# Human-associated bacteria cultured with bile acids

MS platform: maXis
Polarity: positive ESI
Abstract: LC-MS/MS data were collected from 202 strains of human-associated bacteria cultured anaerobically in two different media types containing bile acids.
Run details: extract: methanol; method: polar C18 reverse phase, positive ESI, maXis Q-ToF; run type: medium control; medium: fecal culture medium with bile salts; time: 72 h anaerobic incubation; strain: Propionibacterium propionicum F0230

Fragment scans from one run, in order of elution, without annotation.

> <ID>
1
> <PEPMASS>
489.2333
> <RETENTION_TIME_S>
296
peak,mz,Rel. Int.
1,489.235,174
2,483.264,434
3,466.259,305
4,465.249,929
5,454.274,129
6,453.267,502
7,448.252,160
8,447.246,999
9,440.760,136
10,434.237,140
11,434.163,93
12,433.245,267
13,432.283,285
14,431.275,782
15,429.228,337
16,428.220,86
17,420.212,111
18,415.227,88
19,412.271,108
20,411.219,298
21,395.248,86
22,384.700,115
23,368.095,88
24,355.103,174
25,337.241,102
26,294.231,108
27,286.106,140
28,254.203,120
29,209.140,108
30,195.098,93
31,175.109,111
32,161.131,145
33,105.068,120
34,85.062,118
35,80.947,176
36,76.038,90

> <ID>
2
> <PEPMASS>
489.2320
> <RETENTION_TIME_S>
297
peak,mz,Rel. Int.
1,489.236,175
2,483.258,194
3,466.249,103
4,465.254,999
5,456.253,68
6,453.263,254
7,447.242,598
8,433.228,132
9,432.276,134
10,431.281,471
11,430.248,70
12,429.740,68
13,429.226,175
14,420.212,101
15,412.810,83
16,411.224,157
17,382.826,99
18,355.267,177
19,343.106,80
20,294.169,68
21,285.116,74
22,267.179,68
23,250.991,122
24,225.128,126
25,219.001,70
26,213.166,147
27,210.125,70
28,206.998,97
29,201.050,85
30,162.090,74
31,157.111,112
32,151.111,103
33,96.993,70
34,93.069,93
35,86.097,72
36,80.948,326

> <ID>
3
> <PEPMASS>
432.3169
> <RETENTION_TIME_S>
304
peak,mz,Rel. Int.
1,430.269,168
2,415.301,221
3,414.295,282
4,401.211,160
5,371.833,290
6,350.865,221
7,340.281,191
8,339.270,206
9,321.247,198
10,297.119,305
11,296.904,335
12,293.232,168
13,268.809,389
14,258.038,274
15,245.189,290
16,244.211,282
17,239.183,191
18,226.948,435
19,226.918,305
20,219.105,244
21,216.039,191
22,192.148,488
23,191.146,175
24,168.985,229
25,167.088,274
26,158.961,305
27,126.100,396
28,107.085,374
29,90.975,999

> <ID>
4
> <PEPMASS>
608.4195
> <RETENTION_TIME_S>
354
peak,mz,Rel. Int.
1,468.270,39
2,467.269,77
3,450.261,67
4,449.259,221
5,432.249,32
6,431.249,180
7,412.271,42
8,403.265,40
9,394.263,31
10,358.282,215
11,357.279,999
12,339.273,48

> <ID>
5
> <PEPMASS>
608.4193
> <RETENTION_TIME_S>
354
peak,mz,Rel. Int.
1,599.409,31
2,468.267,44
3,467.266,148
4,450.265,76
5,449.258,271
6,431.251,167
7,412.768,47
8,412.264,56
9,359.284,64
10,358.283,251
11,357.279,999
12,339.264,68
13,275.198,36
14,247.166,42

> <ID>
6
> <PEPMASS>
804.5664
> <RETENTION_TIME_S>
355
peak,mz,Rel. Int.
1,433.292,159
2,416.285,197
3,415.282,999

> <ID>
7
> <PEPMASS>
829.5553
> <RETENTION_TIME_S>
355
peak,mz,Rel. Int.
1,829.551,56
2,455.273,45
3,439.273,48
4,438.269,225
5,438.198,50
6,437.263,999
7,437.195,284
8,415.285,97

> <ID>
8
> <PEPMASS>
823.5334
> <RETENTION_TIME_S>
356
peak,mz,Rel. Int.
1,823.536,999
2,777.267,31
3,757.468,35
4,752.374,31
5,731.436,37
6,688.412,35
7,653.395,62
8,629.868,47
9,629.397,81
10,628.888,105
11,628.408,149
12,627.901,171
13,627.388,230
14,619.905,40
15,618.402,77
16,517.814,32
17,468.271,43
18,467.268,75
19,449.254,133
20,439.266,35
21,438.271,129
22,437.264,193
23,437.193,202
24,434.249,33
25,433.295,35
26,433.259,47
27,433.144,30
28,432.252,87
29,431.274,188
30,431.183,33
31,429.193,69
32,427.220,68
33,415.284,163
34,230.109,37
35,223.777,34
36,173.120,37

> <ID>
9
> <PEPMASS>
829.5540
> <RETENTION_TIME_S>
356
peak,mz,Rel. Int.
1,829.545,47
2,438.268,215
3,438.196,81
4,437.264,999
5,437.194,222
6,416.289,39
7,415.279,72

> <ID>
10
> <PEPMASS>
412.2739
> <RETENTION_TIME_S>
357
peak,mz,Rel. Int.
1,397.273,45
2,396.227,35
3,395.226,158
4,359.280,36
5,358.281,306
6,357.279,999
7,339.271,48
8,321.262,47
9,295.246,52
10,275.198,120
11,265.201,35
12,263.193,54
13,261.192,38
14,251.180,45
15,248.264,35
16,248.177,39
17,247.173,165
18,229.162,45
19,221.154,71
20,215.177,72
21,203.142,41
22,201.162,125
23,199.150,33
24,195.137,79
25,189.159,53
26,181.123,48
27,175.148,116
28,163.150,45
29,161.132,44
30,149.135,49
31,147.117,42
32,135.119,36
33,119.087,38
34,109.099,46
35,93.069,50
36,81.070,52

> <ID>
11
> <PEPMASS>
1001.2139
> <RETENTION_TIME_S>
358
peak,mz,Rel. Int.
1,823.533,51
2,610.909,40
3,610.411,63
4,609.922,96
5,609.423,283
6,608.921,762
7,608.420,999
8,599.928,36
9,599.411,39
10,412.281,34
11,358.281,46
12,357.283,111

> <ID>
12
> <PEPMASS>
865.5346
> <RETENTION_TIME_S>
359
peak,mz,Rel. Int.
1,861.487,51
2,852.980,39
3,845.502,51
4,825.524,35
5,824.529,80
6,741.952,46
7,722.267,39
8,660.958,60
9,595.268,56
10,589.184,38
11,573.239,38
12,505.245,38
13,495.219,54
14,476.266,52
15,475.904,44
16,475.292,61
17,475.238,406
18,474.250,302
19,473.240,999
20,473.083,36
21,469.246,153
22,467.178,46
23,451.701,38
24,449.245,44
25,442.272,35
26,438.252,49
27,437.268,207
28,424.233,46
29,416.242,37
30,400.212,71
31,299.168,50
32,298.139,43
33,226.159,61
34,199.103,41
35,136.077,38
36,123.117,54

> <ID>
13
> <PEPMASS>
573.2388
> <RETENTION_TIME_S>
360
peak,mz,Rel. Int.
1,566.772,47
2,551.236,62
3,543.225,40
4,529.212,37
5,525.259,42
6,505.250,128
7,503.221,40
8,468.276,35
9,455.275,100
10,450.246,39
11,441.034,40
12,438.266,277
13,437.837,30
14,437.263,999
15,437.194,46
16,437.110,45
17,416.284,42
18,382.831,42
19,355.156,36
20,332.871,60
21,256.911,39
22,239.774,35
23,237.147,48
24,177.052,75
25,171.148,33
26,158.963,51
27,128.953,31

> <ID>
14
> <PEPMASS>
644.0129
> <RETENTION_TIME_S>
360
peak,mz,Rel. Int.
1,583.181,63
2,581.200,61
3,574.832,58
4,573.248,269
5,573.210,61
6,548.230,70
7,506.252,114
8,505.249,214
9,505.183,66
10,497.221,111
11,495.227,92
12,470.125,49
13,464.194,63
14,442.179,66
15,440.273,63
16,439.267,102
17,438.274,380
18,437.263,999
19,437.202,124
20,425.829,65
21,415.284,162
22,357.284,71
23,300.969,66
24,300.896,49
25,288.932,58
26,268.162,65
27,251.131,68
28,240.917,61
29,237.140,61
30,227.151,49
31,226.959,148
32,221.114,70
33,196.061,73
34,185.887,58
35,142.937,77
36,133.978,66

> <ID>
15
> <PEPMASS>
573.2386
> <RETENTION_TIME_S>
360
peak,mz,Rel. Int.
1,573.234,51
2,569.237,47
3,552.200,40
4,545.175,96
5,543.176,40
6,530.202,87
7,513.219,61
8,506.252,56
9,505.246,115
10,500.283,93
11,490.023,65
12,455.273,48
13,449.266,75
14,445.445,48
15,441.091,36
16,438.269,342
17,437.266,999
18,437.200,78
19,434.866,44
20,431.508,37
21,431.117,51
22,415.302,90
23,413.235,54
24,406.205,59
25,366.877,61
26,364.880,65
27,357.285,78
28,357.217,54
29,350.183,78
30,236.920,42
31,234.916,50
32,174.950,36
33,162.064,81
34,149.026,53
35,137.026,61
36,134.075,61

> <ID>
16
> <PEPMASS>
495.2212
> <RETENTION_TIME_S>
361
peak,mz,Rel. Int.
1,492.261,78
2,455.272,49
3,452.254,56
4,450.848,63
5,438.274,229
6,437.265,999
7,437.215,121
8,437.186,81
9,432.245,78
10,431.249,72
11,431.186,58
12,428.190,105
13,427.216,121
14,417.173,76
15,415.280,56
16,414.179,112
17,395.223,85
18,393.284,90
19,361.326,76
20,360.698,94
21,358.062,63
22,357.280,69
23,356.223,94
24,321.184,63
25,280.052,54
26,260.060,63
27,257.229,67
28,256.909,94
29,239.846,67
30,236.009,85
31,222.885,65
32,169.096,67
33,161.021,54
34,158.962,161
35,148.953,90
36,83.062,132

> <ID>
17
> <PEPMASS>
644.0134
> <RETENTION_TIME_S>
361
peak,mz,Rel. Int.
1,583.192,88
2,576.959,81
3,575.205,138
4,574.238,149
5,573.225,63
6,563.189,86
7,561.239,84
8,561.190,68
9,558.196,63
10,550.154,75
11,533.217,70
12,532.813,90
13,506.247,142
14,505.288,99
15,505.250,319
16,449.262,68
17,439.276,72
18,438.273,269
19,437.263,999
20,416.286,77
21,374.977,63
22,372.901,84
23,360.328,104
24,354.245,84
25,321.151,81
26,311.258,160
27,305.906,77
28,304.988,111
29,304.912,72
30,255.159,70
31,250.177,97
32,244.083,93
33,236.926,163
34,184.886,75
35,174.952,97
36,128.955,158

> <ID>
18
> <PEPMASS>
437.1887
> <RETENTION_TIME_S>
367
peak,mz,Rel. Int.
1,437.192,999
2,435.229,61
3,434.306,125
4,434.258,49
5,392.135,51
6,383.869,75
7,353.199,42
8,333.196,55
9,287.247,51
10,278.145,63
11,274.930,101
12,274.874,67
13,264.933,77
14,252.126,67
15,216.977,69
16,210.192,71
17,191.183,79
18,162.021,111
19,149.133,73
20,140.968,105
21,119.063,77

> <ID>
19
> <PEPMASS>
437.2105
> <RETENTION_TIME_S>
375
peak,mz,Rel. Int.
1,421.150,477
2,417.221,318
3,367.152,307
4,330.146,318
5,320.869,397
6,314.129,454
7,286.159,375
8,283.262,409
9,283.040,409
10,280.840,363
11,258.914,261
12,257.088,341
13,252.876,341
14,248.174,681
15,213.051,602
16,186.912,295
17,186.883,466
18,181.107,590
19,152.073,397
20,146.982,363
21,138.905,273
22,137.058,409
23,128.952,999
24,127.999,420
25,107.966,443
26,102.090,454
27,100.078,386
28,96.934,250
29,90.976,557

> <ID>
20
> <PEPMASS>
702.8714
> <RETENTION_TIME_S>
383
peak,mz,Rel. Int.
1,699.545,94
2,666.283,94
3,656.964,66
4,643.985,94
5,634.822,116
6,631.282,110
7,606.972,72
8,556.512,149
9,523.049,69
10,451.138,63
11,438.194,110
12,436.881,88
13,430.918,113
14,404.852,102
15,384.219,72
16,374.897,80
17,363.922,86
18,362.926,221
19,361.325,97
20,360.333,69
21,351.132,72
22,332.911,99
23,314.854,135
24,240.962,138
25,226.953,999
26,213.046,108
27,206.891,88
28,200.953,105
29,188.945,88
30,184.070,146
31,158.964,342
32,148.956,119
33,132.989,130
34,128.952,94
35,90.976,237
36,86.096,201

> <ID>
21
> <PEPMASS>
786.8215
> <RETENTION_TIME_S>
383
peak,mz,Rel. Int.
1,766.748,68
2,624.873,68
3,600.333,63
4,578.869,61
5,562.845,70
6,514.894,84
7,513.313,68
8,490.803,129
9,466.083,61
10,442.825,74
11,400.892,82
12,400.862,84
13,389.166,82
14,379.922,68
15,378.916,453
16,366.314,80
17,362.941,88
18,358.849,91
19,343.127,105
20,336.926,70
21,334.848,72
22,331.881,59
23,315.181,88
24,310.924,179
25,306.924,65
26,304.169,93
27,272.911,78
28,262.919,97
29,243.942,61
30,242.940,105
31,226.952,146
32,200.956,228
33,184.074,999
34,181.029,76
35,174.946,105
36,146.981,67

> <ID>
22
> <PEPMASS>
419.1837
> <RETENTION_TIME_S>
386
peak,mz,Rel. Int.
1,419.186,999
2,377.248,41
3,368.310,111
4,322.144,60
5,310.318,74
6,299.143,49
7,275.006,62
8,257.887,62
9,250.183,41
10,242.086,74
11,224.163,54
12,221.057,82
13,214.080,70
14,195.061,82
15,163.110,86
16,149.055,72
17,146.979,70
18,145.108,62
19,140.967,74
20,128.955,120
21,120.087,76
22,119.082,89
23,105.069,68
24,83.060,157
25,82.942,68

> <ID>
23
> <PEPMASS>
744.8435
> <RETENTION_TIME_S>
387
peak,mz,Rel. Int.
1,742.984,72
2,725.008,62
3,714.776,58
4,675.022,107
5,603.525,72
6,603.133,72
7,601.730,66
8,514.894,50
9,496.879,79
10,496.802,48
11,493.118,50
12,470.837,75
13,436.342,68
14,435.204,46
15,426.821,42
16,415.782,72
17,414.746,89
18,404.929,99
19,404.915,83
20,404.834,93
21,402.841,64
22,381.307,95
23,378.909,60
24,369.261,91
25,342.766,60
26,336.928,401
27,332.920,75
28,305.149,66
29,242.924,62
30,226.952,123
31,218.964,68
32,216.946,66
33,200.953,999
34,187.141,91
35,174.950,64
36,90.976,56

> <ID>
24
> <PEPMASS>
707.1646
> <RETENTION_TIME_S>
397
peak,mz,Rel. Int.
1,705.464,90
2,704.463,109
3,703.456,123
4,692.544,119
5,692.508,85
6,673.481,92
7,644.324,90
8,607.556,87
9,558.311,99
10,514.883,92
11,498.196,92
12,481.329,121
13,437.196,106
14,405.258,77
15,400.902,97
16,373.224,77
17,369.235,75
18,368.931,87
19,347.248,85
20,333.233,75
21,329.028,82
22,325.812,75
23,303.116,102
24,300.897,77
25,295.862,80
26,264.925,102
27,251.119,80
28,226.954,295
29,200.951,278
30,184.072,999
31,177.048,90
32,175.114,85
33,174.953,123
34,158.965,242
35,138.064,94
36,90.977,160

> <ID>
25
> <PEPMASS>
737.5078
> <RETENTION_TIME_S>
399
peak,mz,Rel. Int.
1,737.502,701
2,735.595,85
3,733.550,82
4,717.272,85
5,691.504,80
6,682.403,85
7,650.319,102
8,604.188,92
9,568.317,90
10,558.503,109
11,556.773,80
12,542.833,131
13,498.832,82
14,479.312,92
15,420.910,107
16,403.188,92
17,378.914,85
18,373.224,80
19,352.909,82
20,345.242,87
21,296.190,82
22,280.916,80
23,275.136,95
24,270.980,126
25,268.864,121
26,264.926,92
27,235.160,95
28,233.114,87
29,227.212,80
30,226.949,378
31,216.100,114
32,200.954,165
33,185.073,87
34,184.073,999
35,158.964,138
36,90.978,119

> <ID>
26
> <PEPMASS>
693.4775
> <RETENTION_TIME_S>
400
peak,mz,Rel. Int.
1,693.477,999
2,686.758,58
3,673.475,33
4,672.722,41
5,664.632,33
6,582.861,41
7,489.715,48
8,486.238,78
9,438.203,52
10,417.241,51
11,397.267,52
12,394.331,43
13,383.189,40
14,362.858,54
15,360.329,95
16,353.266,34
17,352.892,70
18,352.794,48
19,346.782,57
20,336.934,77
21,325.012,60
22,299.141,51
23,293.179,54
24,286.814,50
25,284.812,54
26,282.269,37
27,238.926,60
28,229.049,68
29,226.953,253
30,219.012,97
31,218.055,48
32,216.948,109
33,216.919,57
34,174.952,68
35,158.960,34
36,90.979,52

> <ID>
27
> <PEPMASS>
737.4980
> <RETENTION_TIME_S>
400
peak,mz,Rel. Int.
1,735.449,167
2,734.817,83
3,699.157,91
4,698.792,81
5,692.509,89
6,658.965,97
7,626.264,89
8,599.515,104
9,590.852,86
10,580.348,99
11,557.815,91
12,543.145,112
13,475.242,86
14,472.865,86
15,467.106,81
16,445.235,83
17,436.868,94
18,416.897,130
19,412.192,130
20,380.830,86
21,378.850,81
22,366.962,81
23,336.925,102
24,335.229,78
25,322.309,115
26,266.966,156
27,264.933,120
28,226.953,203
29,200.952,216
30,185.079,159
31,184.076,999
32,184.041,78
33,164.001,83
34,158.964,154
35,128.960,162
36,90.978,198

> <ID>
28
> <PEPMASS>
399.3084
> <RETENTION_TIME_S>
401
peak,mz,Rel. Int.
1,399.308,999
2,354.373,46
3,313.162,41
4,311.282,44
5,302.279,53
6,264.273,50
7,263.871,41
8,192.992,77
9,123.115,72
10,123.073,98
11,85.997,59

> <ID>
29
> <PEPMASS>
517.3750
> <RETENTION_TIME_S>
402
peak,mz,Rel. Int.
1,517.370,999
2,515.348,93
3,515.314,52
4,477.266,52
5,473.361,46
6,459.340,38
7,453.260,43
8,415.203,29
9,378.242,36
10,367.787,55
11,316.179,41
12,312.243,34
13,258.273,62
14,244.850,53
15,242.862,88
16,224.883,53
17,220.218,51
18,210.185,69
19,208.936,37
20,207.060,60
21,184.892,51
22,144.928,36
23,128.957,59

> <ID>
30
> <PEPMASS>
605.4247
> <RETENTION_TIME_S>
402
peak,mz,Rel. Int.
1,605.427,372
2,603.588,42
3,603.378,42
4,602.482,66
5,578.612,86
6,545.451,38
7,545.400,47
8,434.076,56
9,383.232,34
10,374.807,31
11,362.228,59
12,352.798,30
13,336.925,107
14,325.091,33
15,316.193,52
16,302.862,63
17,297.272,30
18,270.970,31
19,232.914,41
20,226.955,60
21,226.180,62
22,224.167,44
23,223.951,49
24,200.953,999
25,186.887,60
26,158.964,47
27,128.950,105
28,90.978,64

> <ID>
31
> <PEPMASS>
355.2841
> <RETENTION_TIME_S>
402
peak,mz,Rel. Int.
1,355.283,999
2,328.085,52
3,313.349,56
4,313.330,52
5,307.123,75
6,288.146,69
7,284.291,107
8,283.111,80
9,254.141,79
10,239.180,56
11,231.138,73
12,219.174,80
13,217.105,86
14,216.917,45
15,203.145,82
16,184.889,79
17,175.118,75
18,162.103,92
19,153.156,62
20,149.066,109
21,135.046,56
22,134.072,77
23,133.070,67
24,129.073,65
25,119.056,41
26,107.085,58
27,101.040,140
28,99.028,52
29,96.994,90
30,95.090,90
31,90.978,133
32,86.097,88
33,83.089,99
34,81.071,82
35,79.001,90
36,77.004,140

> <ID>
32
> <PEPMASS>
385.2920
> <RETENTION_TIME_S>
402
peak,mz,Rel. Int.
1,385.294,999
2,383.275,130
3,383.018,70
4,372.166,125
5,365.206,103
6,331.305,101
7,265.112,144
8,228.042,91
9,221.112,89
10,217.106,110
11,184.979,110
12,184.886,183
13,182.892,106
14,85.102,98
15,83.084,86
16,83.021,77

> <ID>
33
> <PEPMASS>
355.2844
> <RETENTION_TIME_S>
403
peak,mz,Rel. Int.
1,355.281,999
2,350.376,48
3,282.755,130
4,227.181,65
5,216.182,84
6,209.080,54
7,180.179,73
8,176.120,65
9,175.078,77
10,167.123,56
11,157.029,94
12,147.084,144
13,145.066,59
14,119.089,104
15,119.054,67
16,114.042,81
17,107.086,77
18,101.044,151
19,95.017,138
20,90.975,69
21,81.072,100
22,78.986,75

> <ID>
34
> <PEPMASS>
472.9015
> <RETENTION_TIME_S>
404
peak,mz,Rel. Int.
1,471.395,54
2,471.332,61
3,471.268,78
4,470.381,38
5,433.983,73
6,417.264,57
7,413.342,71
8,389.019,66
9,388.229,38
10,375.307,71
11,319.052,52
12,309.170,55
13,283.262,48
14,252.875,66
15,242.937,67
16,240.143,48
17,231.259,59
18,201.957,64
19,200.953,999
20,185.076,66
21,158.963,102
22,157.137,87
23,149.099,78
24,109.101,88
25,80.948,81

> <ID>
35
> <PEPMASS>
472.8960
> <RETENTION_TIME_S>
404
peak,mz,Rel. Int.
1,471.329,38
2,471.304,38
3,471.172,46
4,470.237,42
5,469.464,67
6,456.977,63
7,371.266,49
8,360.950,80
9,344.221,63
10,336.926,84
11,321.116,61
12,317.284,72
13,268.852,103
14,261.139,51
15,250.187,93
16,237.186,44
17,218.048,80
18,201.958,116
19,200.951,999
20,174.953,76
21,148.979,93
22,132.980,51
23,118.971,86
24,90.976,59

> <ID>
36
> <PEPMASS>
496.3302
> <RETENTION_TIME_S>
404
peak,mz,Rel. Int.
1,494.587,129
2,494.236,56
3,493.225,132
4,475.166,49
5,463.231,78
6,460.293,73
7,453.255,85
8,437.180,47
9,433.337,127
10,378.251,61
11,367.018,118
12,357.134,59
13,346.810,73
14,346.790,56
15,343.217,94
16,294.938,49
17,294.865,103
18,273.077,85
19,265.137,85
20,252.874,82
21,232.942,75
22,226.953,999
23,223.166,200
24,192.179,78
25,189.051,85
26,184.886,80
27,182.895,87
28,162.066,75
29,159.968,96
30,158.962,839
31,98.069,66
32,90.976,778
33,83.060,456

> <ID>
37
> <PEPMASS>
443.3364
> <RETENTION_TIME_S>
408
peak,mz,Rel. Int.
1,443.336,999
2,441.432,39
3,424.358,37
4,386.322,44
5,376.324,44
6,374.304,36
7,344.066,45
8,329.178,40
9,305.239,26
10,270.274,37
11,264.857,26
12,262.864,40
13,243.043,47
14,240.229,37
15,184.894,42
16,181.157,48
17,175.033,33
18,165.126,30
19,149.046,39
20,147.041,33
21,128.954,70

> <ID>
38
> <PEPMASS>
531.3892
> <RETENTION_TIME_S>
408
peak,mz,Rel. Int.
1,531.387,999
2,529.320,58
3,528.794,35
4,528.512,42
5,494.952,56
6,483.105,52
7,422.969,50
8,388.117,51
9,378.850,61
10,352.804,55
11,346.785,98
12,310.826,56
13,293.924,44
14,285.275,55
15,284.792,46
16,284.267,258
17,283.827,73
18,283.262,652
19,239.235,44
20,236.163,43
21,234.195,51
22,226.880,34
23,217.932,46
24,212.971,48
25,203.895,61
26,200.951,47
27,184.890,38
28,171.110,47
29,161.132,52
30,158.965,43
31,128.151,101
32,122.936,65
33,90.976,95

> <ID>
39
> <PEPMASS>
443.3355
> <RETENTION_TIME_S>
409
peak,mz,Rel. Int.
1,443.332,999
2,441.288,47
3,440.273,43
4,430.086,49
5,426.357,30
6,325.285,38
7,284.854,45
8,253.076,54
9,242.857,57
10,213.053,55
11,195.997,40
12,186.887,62
13,174.998,62
14,154.970,47
15,147.083,84
16,128.953,109
17,121.099,43
18,90.976,59

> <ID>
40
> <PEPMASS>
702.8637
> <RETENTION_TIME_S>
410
peak,mz,Rel. Int.
1,701.341,33
2,700.466,35
3,699.995,43
4,689.289,31
5,567.381,37
6,543.372,36
7,517.217,65
8,433.255,35
9,430.917,94
10,424.767,31
11,414.760,38
12,378.919,35
13,375.286,35
14,367.006,35
15,362.930,62
16,362.848,77
17,329.246,30
18,326.917,35
19,294.939,55
20,294.864,32
21,292.869,34
22,285.012,44
23,252.884,43
24,226.951,999
25,222.151,44
26,185.077,71
27,184.073,373
28,158.964,370
29,137.055,31
30,125.024,34
31,90.975,142
